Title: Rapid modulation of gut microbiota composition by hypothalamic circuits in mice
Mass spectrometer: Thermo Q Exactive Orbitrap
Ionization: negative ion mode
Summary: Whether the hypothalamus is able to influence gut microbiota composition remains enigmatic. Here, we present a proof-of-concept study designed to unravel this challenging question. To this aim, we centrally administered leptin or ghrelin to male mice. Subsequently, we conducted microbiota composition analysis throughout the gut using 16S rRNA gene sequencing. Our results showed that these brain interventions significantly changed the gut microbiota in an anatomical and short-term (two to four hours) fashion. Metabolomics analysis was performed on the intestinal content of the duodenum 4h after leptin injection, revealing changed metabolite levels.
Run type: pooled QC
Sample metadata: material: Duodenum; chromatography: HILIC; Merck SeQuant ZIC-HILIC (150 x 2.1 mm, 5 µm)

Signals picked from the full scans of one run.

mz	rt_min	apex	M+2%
183.0048	9.71	6.4e4	-
159.9731	9.71	5.1e4	-
253.0961	9.77	8.1e5	-
219.0813	9.77	8.1e5	-
71.0139	9.77	7.8e5	-
189.8589	9.77	7.5e5	-
258.8187	9.77	4.7e5	-
219.8458	9.77	4.6e5	-
256.8219	9.77	4.6e5	-
463.1865	9.77	4.1e5	-
275.0536	9.77	3.8e5	-
512.2682	9.77	3.8e5	-
253.8269	9.77	3.6e5	-
359.1938	9.77	3.5e5	-
221.8429	9.77	3.2e5	-
545.2927	9.77	3.0e5	-
488.2725	9.77	3.0e5	-
395.1703	9.77	2.9e5	-
261.8129	9.77	2.7e5	-
255.0931	9.77	2.5e5	-
113.9902	9.77	1.9e5	-
456.2464	9.77	1.7e5	-
277.1194	9.77	1.3e5	-
91.9908	9.77	1.3e5	-
543.2777	9.77	1.2e5	-
122.9769	9.77	7.4e4	-
516.2663	9.77	6.4e4	-
144.0314	9.77	6.1e4	-
175.0034	9.77	6.0e4	-
84.9436	9.77	5.2e4	-
278.1144	9.82	8.3e5	-
212.0240	9.82	5.1e5	-
341.1832	9.82	2.4e5	-
304.1301	9.82	1.7e5	-
313.0534	9.82	1.5e5	-
326.1303	9.82	1.3e5	-
502.2508	9.82	9.8e4	-
84.9518	9.82	7.3e4	-
63.9926	9.82	7.1e4	-
173.0828	9.82	5.7e4	-
131.0362	9.87	8.1e5	-
87.0094	9.87	8.0e5	-
330.1671	9.87	6.2e5	-
149.0465	9.87	6.2e5	-
293.0487	9.87	4.9e5	-
585.2887	9.87	4.4e5	-
91.0273	9.87	2.9e5	-
445.2303	9.87	2.5e5	-
370.1572	9.87	2.3e5	-
85.0300	9.87	2.2e5	-
387.1884	9.87	2.0e5	-
165.0415	9.87	1.5e5	-
82.9546	9.87	1.3e5	-
529.2975	9.87	9.3e4	-
175.9428	9.87	8.9e4	-
92.0351	9.87	7.0e4	-
152.9874	9.87	6.6e4	-
190.0946	9.93	7.8e5	-
146.0293	9.93	5.2e5	-
332.1827	9.93	4.5e5	-
73.0296	9.93	3.0e5	-
80.9779	9.93	3.0e5	-
401.2044	9.93	2.9e5	-
328.1515	9.93	2.5e5	-
145.0518	9.93	2.4e5	-
160.0448	9.93	2.3e5	-
417.2355	9.93	2.0e5	-
130.0522	9.93	1.6e5	-
248.0540	9.93	1.5e5	-
197.0229	9.93	1.4e5	-
103.0048	9.93	1.3e5	-
88.9887	9.93	1.2e5	-
239.0775	9.93	1.2e5	-
158.0833	9.93	1.2e5	-
428.2515	9.93	1.1e5	-
161.0103	9.93	1.1e5	-
474.2568	9.93	1.0e5	-
187.0985	9.93	8.9e4	-
144.0677	9.93	7.9e4	-
486.2566	9.93	7.8e4	-
159.0673	9.93	7.5e4	-
133.0563	9.93	6.8e4	-
342.1673	9.93	6.2e4	-
121.0056	9.93	6.1e4	-
102.0206	9.93	4.7e4	-
386.2044	9.98	7.7e5	-
329.1832	9.98	6.5e5	-
135.0198	9.98	5.2e5	-
195.0517	9.98	4.8e5	-
365.1596	9.98	4.7e5	-
324.1333	9.98	3.8e5	-
531.2778	9.98	3.3e5	-
391.1655	9.98	2.1e5	-
412.2202	9.98	2.1e5	-
430.2306	9.98	1.7e5	-
113.0006	9.98	1.7e5	-
358.1173	9.98	1.7e5	-
177.0414	9.98	1.6e5	-
367.1568	9.98	1.4e5	-
116.0367	9.98	1.2e5	-
172.0989	9.98	1.0e5	-
238.0205	9.98	8.8e4	-
133.0242	9.98	8.6e4	-
90.9852	9.98	7.2e4	-
223.0464	9.98	5.4e4	-
114.0208	9.98	4.2e4	-
190.9293	10.03	2.0e5	-
179.0681	10.03	1.6e5	-
146.0470	10.03	1.6e5	-
300.1564	10.03	1.2e5	-
374.2129	10.03	5.8e4	-
80.9790	10.03	5.4e4	-
179.0359	10.03	4.3e4	-
174.0417	10.08	7.9e5	-
302.1721	10.08	4.8e5	-
296.9815	10.08	3.6e5	-
409.1860	10.08	3.5e5	-
133.0106	10.08	3.4e5	-
338.1488	10.08	3.2e5	-
163.8407	10.08	1.7e5	-
360.1779	10.08	1.6e5	-
399.2754	10.08	1.3e5	-
340.1458	10.08	1.3e5	-
151.0622	10.08	1.0e5	-
197.0674	10.08	1.0e5	-
460.2410	10.08	9.4e4	-
408.8807	10.08	9.4e4	-
146.9398	10.08	8.5e4	-
155.8754	10.08	8.0e4	-
160.0626	10.08	7.5e4	-
222.0268	10.08	7.2e4	-
133.0256	10.08	5.9e4	-
249.0915	10.14	4.3e5	-
378.1635	10.14	3.3e5	-
400.2200	10.14	2.6e5	-
390.8703	10.14	2.5e5	-
273.0200	10.14	1.6e5	-
72.9932	10.14	1.4e5	-
471.2570	10.14	1.3e5	-
133.0223	10.14	1.3e5	-
431.2142	10.14	9.6e4	-
122.0260	10.14	8.2e4	-
132.9740	10.14	7.2e4	-
159.0311	10.14	4.6e4	-
114.0573	10.19	2.5e5	-
472.2411	10.19	1.5e5	-
415.2197	10.19	1.5e5	-
102.9578	10.19	1.2e5	-
381.1546	10.19	9.9e4	-
177.0349	10.19	5.6e4	-
559.2735	10.19	4.9e4	-
96.9705	10.19	4.9e4	-
164.9873	10.24	5.1e5	-
405.1450	10.24	4.9e5	-
244.1303	10.24	4.8e5	-
90.9816	10.24	3.5e5	-
345.1781	10.24	2.8e5	-
188.9427	10.24	1.7e5	-
280.1068	10.24	1.5e5	-
159.8797	10.24	8.8e4	-
532.2620	10.24	8.5e4	-
356.1054	10.24	7.5e4	-
287.0520	10.30	8.2e5	-
187.8618	10.30	7.3e5	-
256.0285	10.30	7.3e5	-
229.9375	10.30	6.4e5	-
174.0569	10.30	6.3e5	-
138.9718	10.30	4.7e5	-
189.8588	10.30	4.4e5	-
91.0279	10.30	3.8e5	-
233.9303	10.30	3.1e5	-
267.9525	10.30	3.1e5	-
249.9423	10.30	3.1e5	-
186.9347	10.30	2.5e5	-
117.0571	10.30	6.4e4	-
457.2421	10.30	6.0e4	-
236.0053	10.30	5.5e4	-
157.0377	10.30	5.1e4	-
222.9033	10.30	4.7e4	-
332.1255	10.35	2.9e5	-
233.9360	10.35	2.6e5	-
389.2044	10.35	2.4e5	-
297.1184	10.35	1.6e5	-
88.0046	10.35	1.1e5	-
129.9376	10.35	9.5e4	-
124.9562	10.35	7.3e4	-
126.0210	10.35	5.5e4	-
69.0094	10.35	4.9e4	-
166.0156	10.35	4.8e4	-
139.0049	10.35	3.8e4	-
157.0518	10.35	3.6e4	-
444.2101	10.40	8.3e5	-
217.1198	10.40	8.1e5	-
130.0885	10.40	7.6e5	-
208.9351	10.40	5.7e5	-
318.1671	10.40	5.4e5	-
375.1887	10.40	4.3e5	-
354.1439	10.40	3.8e5	-
248.9219	10.40	3.0e5	-
236.9714	10.40	2.7e5	-
